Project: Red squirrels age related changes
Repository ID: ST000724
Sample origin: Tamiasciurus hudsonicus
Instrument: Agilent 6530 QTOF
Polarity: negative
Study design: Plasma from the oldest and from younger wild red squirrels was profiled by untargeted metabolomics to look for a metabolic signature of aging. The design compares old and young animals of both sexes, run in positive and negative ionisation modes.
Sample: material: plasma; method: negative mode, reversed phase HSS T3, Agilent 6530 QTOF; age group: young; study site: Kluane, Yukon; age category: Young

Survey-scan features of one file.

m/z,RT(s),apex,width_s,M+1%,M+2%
686.516,1475,1.8e3,4,-,-
702.508,1475,1.4e3,4,-,-
724.531,1475,4.3e3,4,50,16
964.550,1479,1.7e3,7,59,-
159.946,1479,1.3e3,5,-,-
958.534,1479,1.2e3,8,61,-
526.276,1480,7.1e3,2,-,-
473.401,1480,4.5e3,3,44,-
915.526,1480,1.6e3,9,-,-
814.524,1480,5.8e3,4,55,-
473.400,1480,4.8e3,4,40,-
421.228,1480,3.2e3,7,28,-
221.946,1480,3.0e3,7,-,-
598.497,1480,2.5e3,4,46,-
894.451,1480,2.3e3,4,49,-
519.405,1480,2.0e3,3,-,-
890.457,1480,1.7e3,9,53,56
705.550,1480,1.3e3,8,69,-
115.921,1480,1.3e3,7,-,-
714.512,1481,4.1e3,5,-,-
771.527,1481,3.6e3,6,-,-
562.296,1481,3.4e3,6,-,-
518.289,1481,2.5e3,7,-,-
920.566,1481,2.4e3,7,55,-
788.548,1481,2.1e3,5,-,-
691.537,1481,2.1e3,4,-,-
762.526,1481,1.9e3,7,-,-
391.289,1481,1.9e3,15,28,-
850.562,1481,1.8e3,5,-,-
782.559,1481,1.7e3,5,62,-
118.925,1481,1.7e3,13,-,-
431.193,1481,1.6e3,4,-,-
542.290,1481,1.2e3,6,-,-
603.451,1481,1.2e3,7,-,-
734.514,1481,7.7e3,4,52,-
146.926,1481,7.1e3,5,-,-
192.929,1481,5.9e3,5,-,-
179.056,1481,4.9e3,5,-,-
255.232,1481,4.6e3,4,22,-
736.525,1481,4.5e3,4,49,80
744.548,1481,4.3e3,4,42,-
477.305,1481,4.3e3,4,-,-
798.606,1481,3.8e3,4,-,-
283.264,1481,3.8e3,4,21,-
102.935,1481,3.6e3,7,-,-
148.928,1481,2.7e3,5,-,-
190.928,1481,2.6e3,5,-,-
194.924,1481,2.4e3,5,-,-
716.528,1481,2.4e3,7,60,42
403.164,1481,2.0e3,5,-,-
117.928,1481,1.8e3,4,-,-
789.550,1481,1.8e3,5,-,-
800.573,1481,1.7e3,3,-,-
961.769,1481,1.7e3,6,77,30
797.538,1481,1.5e3,6,-,-
982.743,1481,1.4e3,5,74,-
895.568,1481,1.3e3,5,-,-
500.296,1481,1.3e3,5,-,-
182.899,1481,1.3e3,5,-,-
495.324,1481,1.2e3,5,-,-
542.283,1481,1.2e3,8,-,-
483.274,1482,6.7e3,6,27,-
119.036,1482,6.4e3,9,10,-
755.542,1482,5.2e3,5,49,-
110.976,1482,4.2e3,5,-,-
844.562,1482,4.0e3,10,61,-
911.567,1482,3.7e3,5,60,-
883.538,1482,3.5e3,5,-,-
487.287,1482,3.4e3,5,-,-
323.219,1482,2.8e3,6,-,-
337.206,1482,2.8e3,5,19,99
351.251,1482,2.8e3,4,28,-
674.513,1482,2.7e3,4,37,-
710.514,1482,2.7e3,5,44,-
180.899,1482,2.1e3,5,-,-
715.543,1482,2.1e3,4,-,-
599.322,1482,2.0e3,5,39,-
801.562,1482,2.0e3,6,-,-
597.307,1482,1.9e3,4,37,-
507.276,1482,1.7e3,7,-,-
533.292,1482,1.6e3,6,-,-
377.272,1482,1.6e3,5,-,-
480.309,1482,1.5e3,6,-,-
142.929,1482,1.4e3,7,-,-
797.546,1482,1.4e3,4,-,-
849.579,1482,1.3e3,4,-,-
917.622,1482,1.2e3,3,-,-
826.562,1482,4.4e3,5,53,-
602.447,1482,2.9e3,7,-,-
478.301,1482,2.9e3,5,39,-
760.530,1482,2.4e3,5,69,-
225.062,1482,2.3e3,5,-,-
571.291,1482,2.0e3,5,35,-
621.306,1482,2.0e3,5,42,-
293.178,1482,1.6e3,6,-,-
180.972,1482,1.4e3,27,-,-
215.033,1482,1.4e3,5,-,-
870.450,1483,7.4e3,4,54,52
132.867,1483,2.7e3,17,-,-
868.558,1483,2.5e3,4,68,-
